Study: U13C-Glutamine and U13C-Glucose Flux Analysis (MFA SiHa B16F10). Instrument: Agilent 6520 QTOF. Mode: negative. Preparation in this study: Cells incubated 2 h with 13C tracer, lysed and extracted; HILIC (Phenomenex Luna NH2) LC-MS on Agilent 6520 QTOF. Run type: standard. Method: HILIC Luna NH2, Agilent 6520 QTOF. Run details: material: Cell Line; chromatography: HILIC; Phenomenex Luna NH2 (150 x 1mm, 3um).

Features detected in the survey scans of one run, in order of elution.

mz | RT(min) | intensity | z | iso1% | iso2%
288.912 | 28.51 | 1.2e3 | - | - | -
447.249 | 28.51 | 1.1e3 | - | - | -
212.082 | 28.51 | 1.0e3 | - | - | -
431.238 | 28.53 | 1.0e3 | - | - | -
249.091 | 28.53 | 1.0e3 | - | - | -
547.191 | 28.53 | 9.8e2 | - | - | -
209.073 | 28.55 | 1.8e3 | - | - | -
297.155 | 28.55 | 9.8e2 | - | - | -
368.248 | 28.56 | 1.2e3 | - | - | -
431.231 | 28.56 | 1.1e3 | - | - | -
293.180 | 28.56 | 1.1e3 | - | - | -
294.108 | 28.56 | 1.0e3 | - | - | -
286.055 | 28.56 | 9.9e2 | - | - | -
417.262 | 28.56 | 9.7e2 | - | - | -
553.197 | 28.58 | 2.2e3 | 1 | 47 | 36
288.915 | 28.58 | 1.5e3 | - | - | -
284.273 | 28.58 | 1.4e3 | - | - | -
433.276 | 28.58 | 1.2e3 | - | - | -
541.324 | 28.58 | 1.1e3 | - | - | -
418.239 | 28.58 | 1.1e3 | - | - | -
404.988 | 28.58 | 9.9e2 | - | - | -
662.226 | 28.60 | 1.8e3 | - | - | -
286.103 | 28.60 | 1.4e3 | - | - | -
304.068 | 28.60 | 1.2e3 | - | - | -
133.002 | 28.60 | 1.1e3 | - | - | -
313.257 | 28.61 | 1.8e3 | - | - | -
446.247 | 28.61 | 1.5e3 | - | - | -
353.145 | 28.61 | 1.4e3 | - | - | -
274.056 | 28.61 | 1.2e3 | - | - | -
350.116 | 28.61 | 1.1e3 | - | - | -
348.159 | 28.61 | 9.8e2 | - | - | -
264.011 | 28.63 | 2.3e3 | - | - | -
602.241 | 28.63 | 2.0e3 | - | - | -
439.115 | 28.63 | 1.1e3 | - | - | -
250.080 | 28.63 | 1.0e3 | - | - | -
411.243 | 28.65 | 1.6e3 | - | - | -
461.285 | 28.65 | 1.4e3 | - | - | -
262.079 | 28.65 | 1.0e3 | - | - | -
465.148 | 28.66 | 2.0e3 | - | - | -
445.228 | 28.66 | 2.0e3 | - | - | -
368.364 | 28.66 | 1.2e3 | - | - | -
463.273 | 28.68 | 1.2e3 | - | - | -
645.532 | 28.68 | 1.2e3 | - | - | -
639.214 | 28.68 | 1.1e3 | - | - | -
489.300 | 28.70 | 1.9e3 | - | - | -
369.245 | 28.70 | 1.7e3 | - | - | -
432.264 | 28.71 | 2.0e3 | - | - | -
377.189 | 28.71 | 1.5e3 | - | - | -
304.170 | 28.71 | 1.2e3 | - | - | -
407.159 | 28.71 | 1.2e3 | - | - | -
287.106 | 28.71 | 1.0e3 | - | - | -
430.838 | 28.75 | 1.3e3 | - | - | -
335.150 | 28.75 | 1.0e3 | - | - | -
663.229 | 28.75 | 1.0e3 | - | - | -
235.185 | 28.76 | 1.6e3 | - | - | -
157.126 | 28.76 | 1.3e3 | - | - | -
491.299 | 28.76 | 1.1e3 | - | - | -
249.038 | 28.78 | 1.7e3 | - | - | -
276.104 | 28.78 | 1.4e3 | - | - | -
224.013 | 28.78 | 1.0e3 | - | - | -
277.124 | 28.80 | 2.1e3 | - | - | -
416.269 | 28.80 | 1.6e3 | - | - | -
719.200 | 28.80 | 1.1e3 | - | - | -
454.399 | 28.80 | 1.1e3 | - | - | -
306.152 | 28.80 | 1.1e3 | - | - | -
466.146 | 28.80 | 1.1e3 | - | - | -
407.265 | 28.81 | 2.0e3 | 1 | 38 | -
209.071 | 28.81 | 1.9e3 | - | - | -
286.051 | 28.81 | 1.2e3 | - | - | -
293.117 | 28.81 | 9.8e2 | - | - | -
225.045 | 28.83 | 1.2e3 | - | - | -
627.360 | 28.83 | 1.1e3 | - | - | -
353.138 | 28.85 | 1.5e3 | - | - | -
225.079 | 28.85 | 1.1e3 | - | - | -
418.245 | 28.85 | 1.1e3 | - | - | -
447.250 | 28.86 | 1.3e3 | - | - | -
407.165 | 28.86 | 1.0e3 | - | - | -
521.316 | 28.86 | 9.8e2 | - | - | -
420.227 | 28.88 | 1.3e3 | - | - | -
351.102 | 28.88 | 1.3e3 | - | - | -
487.292 | 28.90 | 9.9e2 | - | - | -
366.162 | 28.91 | 1.0e3 | - | - | -
235.113 | 28.93 | 1.1e3 | - | - | -
272.105 | 28.95 | 2.0e3 | - | - | -
233.050 | 28.95 | 1.3e3 | - | - | -
641.371 | 28.95 | 1.0e3 | - | - | -
319.145 | 28.98 | 1.1e3 | - | - | -
265.010 | 29.00 | 1.6e3 | - | - | -
254.025 | 29.00 | 1.4e3 | - | - | -
661.203 | 29.00 | 1.3e3 | - | - | -
719.218 | 29.00 | 1.2e3 | - | - | -
288.915 | 29.01 | 1.7e3 | - | - | -
345.091 | 29.01 | 1.6e3 | - | - | -
416.268 | 29.01 | 1.5e3 | - | - | -
404.991 | 29.01 | 1.1e3 | - | - | -
249.039 | 29.03 | 1.4e3 | - | - | -
199.174 | 29.03 | 1.1e3 | - | - | -
313.994 | 29.03 | 1.0e3 | - | - | -
474.845 | 29.05 | 1.6e3 | - | - | -
286.105 | 29.05 | 1.6e3 | - | - | -
280.987 | 29.05 | 1.3e3 | - | - | -
880.028 | 29.06 | 1.2e3 | - | - | -
467.413 | 29.08 | 1.9e3 | 1 | 39 | -
356.998 | 29.08 | 1.0e3 | - | - | -
276.105 | 29.10 | 1.5e3 | - | - | -
673.255 | 29.10 | 1.1e3 | - | - | -
312.904 | 29.11 | 1.0e3 | - | - | -
445.221 | 29.13 | 1.0e3 | - | - | -
361.194 | 29.15 | 1.7e3 | - | - | -
258.926 | 29.15 | 1.7e3 | - | - | -
290.065 | 29.16 | 1.6e3 | - | - | -
249.042 | 29.16 | 1.5e3 | - | - | -
262.081 | 29.16 | 9.8e2 | - | - | -
404.985 | 29.16 | 9.8e2 | - | - | -
465.172 | 29.18 | 1.9e3 | - | - | -
337.902 | 29.18 | 1.5e3 | - | - | -
461.274 | 29.18 | 1.0e3 | - | - | -
491.298 | 29.20 | 1.1e3 | - | - | -
267.152 | 29.21 | 1.7e3 | - | - | -
403.003 | 29.21 | 1.0e3 | - | - | -
433.259 | 29.21 | 1.0e3 | - | - | -
120.031 | 29.23 | 9.8e2 | - | - | -
272.102 | 29.25 | 1.8e3 | - | - | -
445.227 | 29.30 | 1.2e3 | - | - | -
133.002 | 29.30 | 1.1e3 | - | - | -
290.061 | 29.31 | 1.6e3 | - | - | -
353.148 | 29.31 | 1.2e3 | - | - | -
225.066 | 29.35 | 1.2e3 | - | - | -
205.055 | 29.35 | 1.2e3 | - | - | -
232.068 | 29.35 | 1.1e3 | - | - | -
227.205 | 29.35 | 9.8e2 | - | - | -
439.119 | 29.36 | 1.1e3 | - | - | -
430.975 | 29.36 | 1.0e3 | - | - | -
195.038 | 29.38 | 2.4e3 | - | - | -
261.130 | 29.41 | 1.8e3 | - | - | -
304.172 | 29.41 | 9.6e2 | - | - | -
465.150 | 29.43 | 2.0e3 | - | - | -
137.942 | 29.43 | 1.2e3 | - | - | -
280.987 | 29.43 | 1.1e3 | - | - | -
312.903 | 29.43 | 1.1e3 | - | - | -
209.073 | 29.45 | 2.0e3 | - | - | -
489.292 | 29.45 | 1.2e3 | - | - | -
171.141 | 29.45 | 1.1e3 | - | - | -
410.244 | 29.45 | 1.0e3 | - | - | -
295.160 | 29.46 | 1.6e3 | - | - | -
276.106 | 29.46 | 1.5e3 | - | - | -
212.083 | 29.46 | 1.1e3 | - | - | -
395.392 | 29.48 | 2.5e3 | - | - | -
249.037 | 29.48 | 1.6e3 | - | - | -
353.142 | 29.48 | 1.3e3 | - | - | -
319.143 | 29.48 | 1.1e3 | - | - | -
482.429 | 29.48 | 9.7e2 | - | - | -
351.105 | 29.50 | 1.1e3 | - | - | -
482.434 | 29.50 | 1.0e3 | - | - | -
267.147 | 29.51 | 1.4e3 | - | - | -
210.936 | 29.55 | 1.5e3 | - | - | -
276.103 | 29.56 | 1.5e3 | - | - | -
327.026 | 29.56 | 1.4e3 | - | - | -
367.357 | 29.56 | 1.1e3 | - | - | -
250.079 | 29.56 | 1.1e3 | - | - | -
249.089 | 29.56 | 9.9e2 | - | - | -
264.010 | 29.58 | 2.4e3 | - | - | -
294.891 | 29.58 | 1.9e3 | - | - | -
444.976 | 29.58 | 1.3e3 | - | - | -
653.500 | 29.58 | 1.2e3 | - | - | -
432.261 | 29.60 | 1.7e3 | - | - | -
274.057 | 29.60 | 1.5e3 | - | - | -
233.053 | 29.60 | 1.5e3 | - | - | -
439.115 | 29.60 | 1.1e3 | - | - | -
375.296 | 29.61 | 1.8e3 | - | - | -
319.148 | 29.61 | 1.1e3 | - | - | -
333.271 | 29.63 | 1.2e3 | - | - | -
304.170 | 29.63 | 1.2e3 | - | - | -
320.161 | 29.63 | 1.1e3 | - | - | -
286.052 | 29.64 | 1.4e3 | - | - | -
138.937 | 29.64 | 1.2e3 | - | - | -
407.265 | 29.66 | 1.5e3 | - | - | -
367.245 | 29.66 | 1.4e3 | - | - | -
404.987 | 29.66 | 1.1e3 | - | - | -
335.148 | 29.66 | 1.1e3 | - | - | -
445.222 | 29.66 | 1.1e3 | - | - | -
290.065 | 29.68 | 1.8e3 | - | - | -
235.182 | 29.68 | 1.5e3 | - | - | -
265.008 | 29.68 | 1.4e3 | - | - | -
356.996 | 29.68 | 1.3e3 | - | - | -
489.293 | 29.68 | 1.0e3 | - | - | -
345.015 | 29.70 | 2.0e3 | - | - | -
277.123 | 29.70 | 1.9e3 | - | - | -
233.051 | 29.70 | 1.7e3 | - | - | -
274.054 | 29.70 | 1.5e3 | - | - | -
234.083 | 29.70 | 1.5e3 | - | - | -
393.292 | 29.70 | 1.3e3 | - | - | -
120.035 | 29.70 | 1.3e3 | - | - | -
380.977 | 29.70 | 1.3e3 | - | - | -
132.999 | 29.70 | 1.2e3 | - | - | -
224.009 | 29.70 | 1.2e3 | - | - | -
284.270 | 29.71 | 1.4e3 | - | - | -
137.939 | 29.71 | 1.1e3 | - | - | -
446.251 | 29.73 | 1.1e3 | - | - | -
465.124 | 29.74 | 2.1e3 | - | - | -
